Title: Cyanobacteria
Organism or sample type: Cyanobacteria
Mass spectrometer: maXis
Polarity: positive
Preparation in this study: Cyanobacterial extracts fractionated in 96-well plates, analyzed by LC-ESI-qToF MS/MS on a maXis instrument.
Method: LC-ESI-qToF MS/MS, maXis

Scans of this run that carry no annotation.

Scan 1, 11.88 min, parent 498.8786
158.9654	195
226.9519	999
227.9547	80
294.9345	67
362.9271	148
364.9329	59
430.9128	77
458.9460	75
497.2560	60
497.3119	70

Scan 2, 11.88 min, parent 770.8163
108.0815	383
109.0816	137
158.9629	230
226.9529	999
294.9358	164
362.9286	206
430.9157	323
498.9002	660
566.8878	279
634.8777	170

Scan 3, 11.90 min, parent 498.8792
150.1292	165
158.9621	285
226.9519	999
294.9351	191
362.9258	133
455.3116	163
463.7890	112
495.5432	113
496.5391	128
497.2585	159

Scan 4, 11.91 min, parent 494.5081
158.9684	315
188.1050	174
226.9509	999
294.9345	194
328.3607	181
354.3996	204
362.9308	233
427.2749	191
430.9065	210
455.3114	253

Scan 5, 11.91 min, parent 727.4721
226.9498	36
243.9353	13
362.9267	17
671.5347	13
685.4349	999
685.5422	15
685.5769	15
686.4406	463
687.4438	136
688.4448	28

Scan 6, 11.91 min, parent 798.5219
136.1127	999
137.1193	87
158.9672	133
226.9521	242
465.2130	133
495.2703	86
661.7977	86
727.4601	95
728.4677	108
796.5279	92

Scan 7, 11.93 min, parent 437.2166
195.1321	431
216.9208	356
224.0911	333
300.9646	500
371.1585	442
374.2663	402
375.2773	488
434.2852	999
434.7096	339
435.2903	448

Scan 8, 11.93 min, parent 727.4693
226.9512	27
228.9642	20
320.8653	26
685.4354	999
686.4392	577
687.4435	110
688.4430	50
725.4449	40
725.5460	26
727.4615	218

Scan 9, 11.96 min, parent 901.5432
226.9511	710
362.9291	231
430.9136	231
520.2482	252
560.2397	422
561.2460	350
622.2761	431
623.2850	999
624.2876	548
770.8583	213

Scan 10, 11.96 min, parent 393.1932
158.9599	999
172.1109	355
187.0090	363
195.1262	355
226.9505	528
315.1636	388
325.2087	363
362.2153	347
375.1647	487
391.2676	628

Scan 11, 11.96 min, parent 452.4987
131.1626	807
147.9962	712
242.2860	807
245.0987	588
315.1671	616
371.1657	547
381.2991	931
382.3183	657
385.1793	999
418.5146	616

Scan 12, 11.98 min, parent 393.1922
90.9789	361
120.9911	254
220.1877	260
226.9522	278
243.9446	254
257.0652	260
323.0846	236
327.2329	260
390.2624	999
391.2049	425

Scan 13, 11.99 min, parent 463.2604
90.9743	296
158.9632	285
158.9985	279
211.0939	285
226.9529	999
243.9469	319
256.9536	285
393.2078	581
419.3136	273
460.4435	302

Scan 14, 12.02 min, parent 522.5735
240.2698	789
254.2916	809
270.3165	999
281.0626	631
320.8608	789
390.2594	725
455.3154	610
465.5404	684
485.3042	704
519.3083	904

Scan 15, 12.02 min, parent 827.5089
226.9516	999
243.9422	620
265.9630	786
379.9186	496
518.2641	469
554.9131	406
824.5988	558
825.5373	758
825.7595	455
825.8163	441

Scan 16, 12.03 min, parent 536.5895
122.0972	503
243.9577	465
254.2880	465
265.9630	999
284.3342	761
492.5501	453
494.5278	515
533.5778	955
534.3663	629
534.4763	484

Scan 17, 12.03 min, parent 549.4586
130.1586	558
226.9501	606
268.3091	440
357.2497	543
464.5089	495
481.2589	999
538.3820	440
546.4139	495
547.3502	613
547.4053	456

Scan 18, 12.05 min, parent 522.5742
158.9662	586
223.1302	485
226.2564	485
270.3115	848
282.3131	999
284.3314	485
324.3527	505
427.0681	565
436.4815	656
455.3138	757

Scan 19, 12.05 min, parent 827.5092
217.1131	455
226.9512	999
243.9389	479
300.9601	642
430.9138	682
461.2276	625
550.2518	471
551.2629	682
552.2656	520
799.5580	552

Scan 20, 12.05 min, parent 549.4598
226.2534	392
226.9496	664
245.0778	456
282.3296	408
465.5157	520
478.5498	416
479.3947	408
481.2639	999
504.3382	432
546.4135	384

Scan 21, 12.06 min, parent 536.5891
226.9537	840
254.2850	861
265.9691	807
282.3179	659
492.5494	818
493.5481	786
533.3702	807
533.5748	903
534.3726	999
534.5645	786

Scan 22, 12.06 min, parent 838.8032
158.9655	290
226.9520	999
227.9498	126
362.9263	211
430.9123	267
498.9003	175
566.8859	284
634.8757	279
702.8625	362
770.8453	139

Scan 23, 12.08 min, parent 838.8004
150.1348	116
158.9646	269
226.9523	999
227.9580	132
362.9258	261
430.9121	447
566.8848	440
634.8743	234
702.8645	298
770.8394	140

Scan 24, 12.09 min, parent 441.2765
226.9567	340
243.9478	418
315.1570	390
371.1665	699
437.1960	472
437.2345	999
438.2373	794
439.1403	386
439.2458	526
439.5063	495

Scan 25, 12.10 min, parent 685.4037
112.1199	105
226.9531	161
272.1960	118
305.1769	105
375.2632	120
481.2755	110
496.2703	178
553.9391	116
683.4382	999
683.6802	149

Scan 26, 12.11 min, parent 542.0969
184.8934	696
415.2947	434
459.9800	483
473.1081	557
493.5552	573
510.3502	508
538.6013	999
539.3185	540
539.5739	614
540.3238	827

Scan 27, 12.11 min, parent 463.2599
132.9885	652
158.9711	750
166.0978	587
197.8471	641
226.9511	663
242.2869	999
393.2084	815
419.3169	598
430.9169	576
461.2747	673

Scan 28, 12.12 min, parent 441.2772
287.3166	301
371.1684	843
372.1607	273
420.9964	285
438.2476	876
438.5027	770
439.1422	290
439.2415	999
439.3436	329
439.4672	324

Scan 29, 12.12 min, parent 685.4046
116.0523	125
158.9685	138
280.0466	151
372.1859	146
430.9110	177
455.9688	128
605.9196	162
666.4268	164
683.4357	999
683.6305	130

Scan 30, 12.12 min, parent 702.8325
158.9668	292
226.9518	679
271.0811	157
362.9270	271
363.8824	121
430.9189	999
441.3005	144
498.9045	312
566.8871	173
700.3646	114

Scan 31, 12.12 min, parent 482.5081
130.0015	308
214.1156	271
241.0020	260
254.2893	255
276.1671	260
295.0761	260
359.1413	292
411.7300	282
441.2990	999
442.3046	319

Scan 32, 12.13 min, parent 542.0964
122.0979	733
130.1604	495
150.1319	999
271.0091	504
397.2340	495
447.9137	577
458.9525	559
538.5770	651
539.3358	596
540.3682	596

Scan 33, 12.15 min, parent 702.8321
158.9643	769
226.9516	999
326.9348	148
361.1834	125
362.9247	221
430.9174	767
498.9032	546
566.8934	324
634.8862	176
645.3509	144

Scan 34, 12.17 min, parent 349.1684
158.9660	639
160.1374	613
181.0837	533
197.0830	759
216.9229	653
224.1478	693
238.1271	586
307.1608	599
347.2623	999
347.3137	573

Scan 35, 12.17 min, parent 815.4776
150.1289	999
158.9612	221
226.9508	614
265.9639	200
431.9177	152
447.9033	167
631.3474	142
811.7156	147
813.5795	200
813.7467	165

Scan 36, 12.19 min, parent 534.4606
99.0232	375
226.9525	767
227.9510	447
265.9648	590
284.3271	645
518.4904	441
531.3530	585
532.3580	999
532.4026	734
532.8611	497

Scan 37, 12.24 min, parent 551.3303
130.1602	999
177.1099	527
226.9500	909
253.8652	539
282.3106	987
481.2631	628
482.2537	550
483.2924	572
549.3136	550
549.3332	785

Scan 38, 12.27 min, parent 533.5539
125.1100	340
147.0630	306
158.9649	999
226.9524	523
311.9250	367
362.9123	319
430.9104	306
465.1174	360
531.3645	503
531.4439	863

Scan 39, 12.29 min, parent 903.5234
226.9513	999
519.2370	414
521.2433	386
537.2480	332
538.2575	969
565.2405	477
575.2631	579
607.2607	353
625.2648	712
661.3041	435

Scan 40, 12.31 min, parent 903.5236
226.9499	856
362.9190	389
538.2550	748
565.2407	945
576.2631	500
607.2503	438
625.2661	999
634.8694	702
661.2974	405
770.8461	524

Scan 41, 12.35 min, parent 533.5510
90.9823	509
129.9957	471
226.9515	839
265.9654	896
270.3105	471
332.1471	537
368.1162	537
453.7762	462
531.3444	999
532.0293	537

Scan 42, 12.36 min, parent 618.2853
315.0585	999
317.0567	368
333.0687	715
334.0731	302
335.0674	330
521.2272	639
522.2256	289
577.2882	855
578.2898	384
579.2851	325

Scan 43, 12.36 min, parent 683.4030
176.1450	325
215.0857	331
226.9489	999
283.2585	362
305.1623	343
311.3057	355
362.9294	423
447.9058	490
447.9711	337
591.4802	349

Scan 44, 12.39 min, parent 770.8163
158.9652	206
226.9525	999
265.9670	109
300.9670	159
362.9274	344
430.9094	270
498.9040	304
566.8909	175
634.8751	280
702.8755	101

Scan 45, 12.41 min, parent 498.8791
158.9623	122
226.9499	999
227.9548	71
243.9373	41
294.9366	121
362.9254	122
430.9164	103
455.1263	36
455.3051	44
456.3137	44

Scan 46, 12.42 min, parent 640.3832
158.9637	984
283.2569	779
284.2693	735
296.3327	705
302.9847	720
371.1552	999
439.1544	720
440.2393	735
513.2588	837
638.7915	867

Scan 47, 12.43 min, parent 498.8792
158.9636	204
226.9520	999
294.9407	102
362.9270	121
430.9057	43
456.3181	45
496.3304	43
496.5389	53
496.8277	43
497.3048	41

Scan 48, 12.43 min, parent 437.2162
107.9690	357
184.8881	507
245.3007	460
251.0471	333
371.1598	864
375.2705	341
434.2900	999
434.3426	396
435.2389	373
435.2997	650

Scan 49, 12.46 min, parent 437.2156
175.0945	290
214.9738	326
226.9543	404
320.8590	357
371.1677	331
417.2651	274
434.2890	927
434.7643	311
435.2146	600
435.2863	999

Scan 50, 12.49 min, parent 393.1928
122.1012	567
122.9958	691
149.0220	579
158.9645	567
217.1036	481
226.9494	974
243.9350	506
390.2454	506
391.2137	999
391.2637	740

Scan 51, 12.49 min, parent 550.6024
197.9776	557
226.9477	480
226.9837	490
242.9259	509
254.2857	624
298.3510	471
448.1804	480
481.2676	999
545.3934	519
548.3392	471

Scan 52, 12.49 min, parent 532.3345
158.9615	429
187.1370	123
207.0453	130
226.9510	999
271.8992	157
362.9271	157
469.8206	132
485.3461	125
529.3262	221
530.3982	153

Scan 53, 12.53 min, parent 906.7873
226.9422	999
362.9104	420
430.8909	254
538.2345	362
566.8644	169
625.2308	169
634.8472	343
770.8196	215
903.5236	467
904.5243	155

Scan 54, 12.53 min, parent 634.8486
90.9723	93
158.9569	479
226.9417	999
294.9242	166
362.9118	625
363.9146	83
430.8938	688
498.8782	134
566.8674	171
569.2785	110
